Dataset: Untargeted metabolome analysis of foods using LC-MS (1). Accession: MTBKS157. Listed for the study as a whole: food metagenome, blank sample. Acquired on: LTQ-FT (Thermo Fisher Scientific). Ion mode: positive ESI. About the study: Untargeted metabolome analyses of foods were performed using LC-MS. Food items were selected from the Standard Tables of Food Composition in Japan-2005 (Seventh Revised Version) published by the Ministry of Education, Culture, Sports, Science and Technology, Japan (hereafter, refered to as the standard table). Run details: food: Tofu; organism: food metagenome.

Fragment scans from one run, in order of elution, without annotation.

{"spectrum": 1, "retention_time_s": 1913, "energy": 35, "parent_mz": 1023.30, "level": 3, "mz": [460.440, 462.044, 714.632, 797.277, 829.967, 839.152, 862.274, 875.384, 894.356, 899.165, 902.838, 906.021, 910.991, 922.803, 931.990, 941.447, 945.196, 949.620, 958.073, 966.458, 990.634, 992.625, 1005.539, 1006.316, 1006.988, 1013.973], "intensity": [34, 32, 47, 56, 97, 58, 43, 58, 76, 137, 186, 50, 130, 40, 48, 35, 35, 100, 83, 136, 108, 53, 999, 59, 37, 124]}

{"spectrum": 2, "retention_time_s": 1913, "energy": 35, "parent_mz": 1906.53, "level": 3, "mz": [538.139, 618.626, 876.866, 1616.313, 1684.541, 1732.550, 1734.080, 1785.959, 1788.203, 1796.752, 1814.002, 1821.984, 1829.101, 1849.841, 1861.606, 1870.911, 1873.830, 1875.592, 1877.833, 1886.555, 1889.990, 1898.382, 1901.491], "intensity": [81, 32, 66, 33, 72, 126, 38, 38, 143, 70, 33, 158, 61, 168, 34, 72, 645, 74, 999, 336, 259, 93, 227]}

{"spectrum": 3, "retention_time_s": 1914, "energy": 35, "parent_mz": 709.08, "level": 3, "mz": [247.295, 318.647, 354.332, 416.276, 421.436, 435.335, 470.588, 498.809, 539.426, 547.333, 592.618, 593.327, 612.280, 619.081, 619.951, 624.253, 628.945, 641.518, 650.688, 654.328, 657.234, 659.857, 664.571, 669.773, 671.803, 684.935, 685.539, 693.920, 696.947, 697.806, 699.648], "intensity": [81, 78, 39, 234, 119, 86, 95, 239, 133, 116, 336, 460, 91, 157, 91, 105, 43, 156, 54, 72, 321, 118, 156, 210, 732, 278, 219, 999, 345, 191, 514]}

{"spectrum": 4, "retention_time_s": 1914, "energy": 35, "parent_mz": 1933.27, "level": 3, "mz": [1781.303, 1823.173, 1855.362, 1874.083, 1876.020, 1895.392, 1906.078, 1913.832, 1916.830, 1918.149, 1919.618], "intensity": [65, 53, 117, 74, 103, 33, 56, 59, 31, 307, 999]}

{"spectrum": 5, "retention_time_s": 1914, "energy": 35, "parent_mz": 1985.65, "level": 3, "mz": [1780.095, 1816.295, 1844.644, 1858.328, 1867.893, 1868.571, 1871.524, 1890.756, 1892.116, 1893.713, 1895.662, 1901.209, 1906.740, 1911.459, 1915.426, 1922.689, 1926.658, 1932.782, 1938.795, 1945.442, 1947.772, 1949.381, 1952.002, 1954.313, 1957.824, 1961.844, 1963.315, 1969.796, 1970.452, 1971.563, 1979.030, 1981.946, 1982.883, 1983.656], "intensity": [40, 38, 150, 100, 330, 31, 401, 37, 30, 82, 198, 166, 95, 999, 99, 127, 494, 56, 53, 49, 171, 103, 167, 52, 31, 133, 95, 63, 80, 249, 266, 82, 69, 284]}

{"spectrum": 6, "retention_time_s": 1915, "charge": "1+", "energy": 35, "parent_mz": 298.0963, "mz": [135.945, 144.919, 162.921], "intensity": [999, 32, 87]}

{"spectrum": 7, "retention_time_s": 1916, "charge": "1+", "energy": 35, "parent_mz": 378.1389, "mz": [155.029, 180.075, 198.977, 215.866, 342.748, 360.186, 360.868], "intensity": [34, 96, 744, 51, 76, 440, 999]}

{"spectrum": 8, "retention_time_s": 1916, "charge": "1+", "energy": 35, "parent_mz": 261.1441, "mz": [85.945, 132.016, 198.053, 243.061, 244.104], "intensity": [166, 999, 69, 122, 419]}

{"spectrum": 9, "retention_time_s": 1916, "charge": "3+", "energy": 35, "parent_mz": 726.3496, "mz": [485.194, 602.724, 644.768, 666.497, 682.574, 694.307, 707.621, 709.054, 713.473, 714.315, 715.100, 829.941, 838.463, 846.529, 902.787, 966.749, 1014.132, 1023.314, 1856.895, 1905.793, 1906.561, 1909.463, 1943.555, 1953.565, 1962.826, 1967.571, 1971.830, 1973.639, 1977.421, 1983.119, 1983.730, 1984.418, 1988.392, 1993.085, 1993.903, 1994.884], "intensity": [96, 64, 78, 224, 333, 105, 69, 62, 174, 72, 113, 150, 102, 63, 359, 189, 86, 586, 91, 103, 72, 320, 314, 647, 999, 118, 118, 63, 192, 71, 77, 302, 106, 208, 684, 64]}

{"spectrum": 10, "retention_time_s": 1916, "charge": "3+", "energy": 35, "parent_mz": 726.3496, "mz": [502.436, 601.834, 615.549, 645.255, 647.216, 655.945, 657.707, 666.730, 673.463, 676.790, 682.511, 713.457, 714.757, 715.474, 782.115, 824.631, 838.932, 846.539, 893.978, 894.924, 902.841, 966.671, 967.644, 1014.829, 1023.291, 1024.208, 1730.302, 1951.799, 1973.152, 1973.774, 1982.657, 1985.285, 1991.777, 1993.433, 1996.112, 1999.213], "intensity": [87, 87, 98, 107, 92, 97, 99, 247, 149, 118, 279, 231, 166, 170, 106, 75, 309, 128, 109, 73, 556, 500, 92, 114, 999, 246, 111, 366, 164, 568, 84, 359, 76, 83, 126, 98]}

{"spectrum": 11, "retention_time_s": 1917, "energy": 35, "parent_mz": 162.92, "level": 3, "mz": [96.978, 102.765, 144.995, 145.865], "intensity": [280, 41, 999, 33]}

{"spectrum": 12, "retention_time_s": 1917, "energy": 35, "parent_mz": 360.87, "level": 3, "mz": [171.180, 198.953, 220.710, 223.464, 317.144, 319.493], "intensity": [196, 999, 137, 166, 105, 238]}

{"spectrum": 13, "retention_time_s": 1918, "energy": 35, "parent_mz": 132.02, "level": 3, "mz": [85.926], "intensity": [999]}

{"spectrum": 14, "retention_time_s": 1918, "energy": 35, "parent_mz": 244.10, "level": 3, "mz": [198.086, 216.085], "intensity": [999, 61]}

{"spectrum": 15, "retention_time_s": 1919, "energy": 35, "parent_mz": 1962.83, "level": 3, "mz": [1691.867, 1782.887, 1794.342, 1797.682, 1833.010, 1855.645, 1868.072, 1869.533, 1883.642, 1915.251, 1926.214, 1932.034, 1939.574, 1940.701, 1945.292, 1949.306, 1950.186, 1952.683, 1956.256, 1957.026, 1961.210], "intensity": [41, 63, 173, 31, 51, 31, 44, 109, 96, 110, 550, 124, 999, 985, 65, 97, 95, 62, 119, 410, 96]}

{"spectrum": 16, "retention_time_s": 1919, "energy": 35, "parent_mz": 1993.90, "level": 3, "mz": [1742.860, 1747.163, 1835.295, 1842.968, 1843.596, 1854.488, 1871.100, 1898.225, 1899.261, 1905.182, 1910.752, 1916.715, 1917.403, 1927.720, 1938.912, 1939.858, 1941.401, 1947.793, 1952.497, 1953.877, 1955.169, 1957.175, 1958.062, 1965.079, 1967.357, 1968.535, 1969.240, 1970.641, 1974.190, 1978.311, 1984.920, 1990.037], "intensity": [32, 60, 38, 36, 118, 52, 81, 433, 235, 52, 88, 268, 465, 377, 866, 143, 34, 47, 100, 189, 275, 57, 58, 201, 999, 341, 147, 86, 505, 101, 196, 536]}

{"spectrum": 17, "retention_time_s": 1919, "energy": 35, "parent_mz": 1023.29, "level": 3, "mz": [370.401, 470.272, 501.601, 552.269, 561.148, 701.132, 713.362, 734.417, 765.384, 773.724, 894.817, 902.508, 943.680, 960.215, 966.505, 1005.067, 1005.738, 1006.672, 1014.062, 1014.863], "intensity": [199, 188, 109, 56, 324, 65, 70, 48, 330, 259, 517, 848, 161, 220, 290, 183, 281, 322, 999, 114]}

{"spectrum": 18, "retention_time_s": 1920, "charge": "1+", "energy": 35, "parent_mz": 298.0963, "mz": [135.954, 162.959], "intensity": [999, 94]}

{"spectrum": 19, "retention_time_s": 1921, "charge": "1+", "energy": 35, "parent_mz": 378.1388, "mz": [180.096, 199.109, 343.214, 360.304, 360.915, 369.275], "intensity": [130, 711, 59, 273, 999, 58]}

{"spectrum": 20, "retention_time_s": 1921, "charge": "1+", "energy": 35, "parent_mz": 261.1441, "mz": [85.953, 132.068, 198.208, 243.075, 244.177], "intensity": [108, 999, 64, 96, 424]}

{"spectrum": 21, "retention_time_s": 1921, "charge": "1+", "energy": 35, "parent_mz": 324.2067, "mz": [212.108, 268.171], "intensity": [32, 999]}

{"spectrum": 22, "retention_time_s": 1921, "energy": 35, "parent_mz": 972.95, "mz": [371.212, 514.240, 617.600, 757.169, 765.020, 766.127, 768.290, 795.940, 798.775, 815.099, 864.901, 871.682, 885.098, 888.566, 889.868, 891.836, 892.905, 903.490, 906.351, 910.972, 913.833, 920.769, 921.411, 923.195, 923.842, 934.195, 940.297, 941.218, 942.974, 946.135, 947.993, 948.615, 953.588, 956.885, 958.303, 961.294], "intensity": [85, 131, 88, 249, 143, 84, 63, 70, 108, 102, 99, 58, 144, 287, 316, 410, 80, 80, 455, 294, 109, 106, 216, 532, 424, 150, 109, 292, 219, 433, 999, 204, 65, 418, 440, 219]}

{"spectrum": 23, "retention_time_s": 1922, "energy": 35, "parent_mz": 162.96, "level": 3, "mz": [61.082, 96.887, 145.001], "intensity": [33, 73, 999]}

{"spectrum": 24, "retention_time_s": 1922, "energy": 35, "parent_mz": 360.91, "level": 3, "mz": [142.817, 154.729, 170.003, 198.894, 200.093, 238.973, 332.287, 343.050, 351.611], "intensity": [523, 151, 184, 999, 332, 166, 405, 387, 508]}

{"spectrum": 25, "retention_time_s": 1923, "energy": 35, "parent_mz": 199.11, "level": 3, "mz": [155.041], "intensity": [999]}

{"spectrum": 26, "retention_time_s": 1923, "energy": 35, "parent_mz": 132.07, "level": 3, "mz": [85.988], "intensity": [999]}

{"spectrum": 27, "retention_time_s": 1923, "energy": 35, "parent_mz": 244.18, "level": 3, "mz": [198.137, 216.106], "intensity": [999, 31]}

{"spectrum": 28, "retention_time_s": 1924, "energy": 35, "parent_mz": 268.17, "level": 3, "mz": [212.042, 252.154], "intensity": [999, 61]}

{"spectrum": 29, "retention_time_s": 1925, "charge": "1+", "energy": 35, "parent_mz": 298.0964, "mz": [135.932, 162.957], "intensity": [999, 112]}

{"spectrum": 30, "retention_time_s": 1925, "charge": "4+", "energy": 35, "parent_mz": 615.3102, "mz": [317.173, 470.395, 557.537, 567.231, 571.755, 585.637, 589.985, 592.408, 593.370, 596.861, 601.858, 606.647, 656.806, 657.414, 685.164, 699.877, 703.120, 709.124, 736.779, 742.809, 751.600, 755.772, 756.485, 758.477, 761.610, 762.273, 789.489, 795.514, 807.245, 815.473, 824.676, 889.275, 1711.227, 1938.000, 1964.823, 1981.771], "intensity": [73, 55, 77, 79, 57, 391, 175, 582, 74, 438, 100, 278, 55, 68, 102, 78, 195, 999, 200, 638, 55, 78, 54, 98, 351, 103, 63, 178, 83, 76, 111, 52, 91, 155, 72, 85]}

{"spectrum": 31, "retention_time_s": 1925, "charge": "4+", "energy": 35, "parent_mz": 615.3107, "mz": [317.189, 406.397, 557.153, 585.419, 589.992, 592.320, 596.614, 597.323, 606.412, 685.120, 703.032, 708.940, 736.700, 742.813, 761.739, 788.060, 795.517, 815.743, 1795.117, 1871.826, 1923.163, 1930.239, 1942.072, 1943.361, 1959.521, 1961.815, 1964.013, 1967.698, 1975.701, 1977.476, 1978.457, 1985.032, 1990.271, 1991.768, 1994.486, 1997.293], "intensity": [56, 75, 53, 136, 87, 472, 229, 67, 146, 123, 112, 377, 71, 293, 278, 51, 67, 88, 92, 111, 457, 246, 137, 83, 386, 98, 54, 87, 235, 156, 69, 462, 278, 66, 141, 999]}

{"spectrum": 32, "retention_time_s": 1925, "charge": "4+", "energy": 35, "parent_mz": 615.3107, "mz": [317.174, 392.469, 406.632, 567.591, 575.119, 585.670, 586.482, 589.958, 592.390, 593.091, 597.098, 600.398, 606.560, 657.061, 685.169, 686.129, 699.769, 703.324, 709.269, 710.386, 731.232, 733.511, 736.374, 737.016, 742.770, 743.844, 756.071, 761.777, 789.423, 795.635, 806.823, 815.670, 824.641, 1874.597, 1949.958, 1971.019], "intensity": [158, 159, 107, 94, 67, 359, 66, 408, 601, 304, 473, 63, 228, 162, 114, 105, 88, 229, 999, 72, 78, 135, 154, 193, 639, 82, 140, 385, 75, 161, 103, 72, 138, 93, 196, 304]}

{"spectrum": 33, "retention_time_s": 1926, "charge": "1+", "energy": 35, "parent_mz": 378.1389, "mz": [179.880, 199.116, 229.084, 342.974, 352.256, 360.162, 360.935, 369.260], "intensity": [38, 762, 67, 122, 75, 322, 999, 71]}

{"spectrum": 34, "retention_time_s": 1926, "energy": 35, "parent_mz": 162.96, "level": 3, "mz": [96.897, 144.970], "intensity": [62, 999]}

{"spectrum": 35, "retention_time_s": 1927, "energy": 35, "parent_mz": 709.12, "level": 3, "mz": [246.075, 332.775, 353.977, 385.316, 411.372, 434.674, 470.398, 471.034, 485.570, 496.137, 508.458, 543.496, 594.141, 600.478, 608.045, 612.622, 619.536, 625.275, 628.710, 633.403, 641.739, 643.586, 651.163, 652.674, 655.942, 657.490, 665.135, 665.834, 671.215, 676.074, 685.388, 694.696, 697.192, 698.099, 699.657, 700.379], "intensity": [67, 165, 155, 145, 70, 267, 233, 119, 182, 65, 163, 203, 368, 213, 221, 362, 121, 75, 310, 234, 171, 130, 250, 62, 780, 330, 999, 442, 265, 333, 813, 825, 818, 83, 738, 172]}

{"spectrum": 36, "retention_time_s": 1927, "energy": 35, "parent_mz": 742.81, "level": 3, "mz": [327.827, 337.060, 411.548, 421.536, 468.119, 470.010, 495.521, 513.381, 562.979, 616.507, 628.073, 641.487, 644.054, 646.943, 655.597, 658.316, 660.979, 663.950, 664.600, 665.536, 670.494, 673.575, 685.427, 687.681, 691.047, 697.830, 699.130, 705.251, 708.597, 710.027, 723.449, 724.793, 728.119, 730.760, 731.505, 733.589], "intensity": [80, 99, 81, 84, 59, 56, 74, 80, 156, 55, 79, 128, 90, 92, 61, 56, 254, 47, 307, 96, 167, 80, 173, 136, 195, 55, 295, 127, 139, 116, 59, 260, 113, 999, 130, 298]}

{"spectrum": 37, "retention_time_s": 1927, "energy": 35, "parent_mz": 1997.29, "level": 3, "mz": [1348.416, 1761.654, 1792.663, 1825.493, 1844.767, 1853.617, 1863.120, 1878.959, 1880.543, 1893.408, 1906.294, 1909.001, 1922.306, 1934.128, 1946.573, 1951.770, 1954.310, 1958.417, 1962.264, 1965.249, 1969.394, 1972.369, 1973.418, 1974.487, 1975.758, 1979.392, 1982.264, 1993.476], "intensity": [35, 54, 48, 101, 78, 97, 55, 50, 34, 90, 55, 197, 827, 124, 417, 231, 117, 100, 999, 68, 120, 248, 118, 278, 41, 104, 30, 67]}

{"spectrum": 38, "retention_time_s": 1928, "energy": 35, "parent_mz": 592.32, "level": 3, "mz": [256.304, 309.302, 318.666, 332.814, 357.232, 371.310, 392.491, 393.594, 406.378, 457.085, 468.379, 471.162, 498.670, 501.587, 510.442, 521.322, 522.587, 524.309, 525.108, 539.289, 541.604, 548.072, 548.733, 549.697, 553.052, 555.819, 557.598, 562.156, 563.328, 567.356, 577.260, 579.135, 583.507], "intensity": [58, 138, 110, 507, 121, 56, 172, 78, 133, 258, 243, 275, 191, 108, 500, 348, 942, 453, 342, 56, 517, 754, 354, 90, 375, 845, 395, 174, 997, 999, 274, 222, 439]}

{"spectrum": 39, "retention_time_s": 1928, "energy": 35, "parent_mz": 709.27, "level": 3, "mz": [227.140, 240.471, 318.711, 420.804, 471.006, 496.167, 554.729, 562.928, 584.302, 601.413, 620.567, 638.780, 641.399, 650.834, 652.228, 657.403, 660.385, 665.489, 667.032, 669.939, 671.446, 676.757, 677.737, 685.976, 693.791, 696.847, 699.672], "intensity": [85, 74, 95, 311, 168, 90, 626, 225, 208, 59, 153, 64, 105, 305, 999, 249, 124, 662, 264, 587, 421, 99, 207, 336, 425, 130, 54]}

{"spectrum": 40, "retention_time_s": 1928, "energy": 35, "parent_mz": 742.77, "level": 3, "mz": [371.836, 421.221, 458.384, 468.305, 470.891, 489.955, 491.894, 497.466, 598.625, 646.301, 653.325, 673.549, 674.759, 680.422, 685.149, 694.075, 699.238, 703.951, 705.065, 707.581, 709.281, 715.888, 728.000, 730.484, 731.283, 733.888], "intensity": [171, 159, 70, 63, 274, 140, 41, 70, 64, 33, 52, 60, 37, 999, 199, 340, 205, 400, 566, 37, 238, 226, 518, 204, 358, 422]}
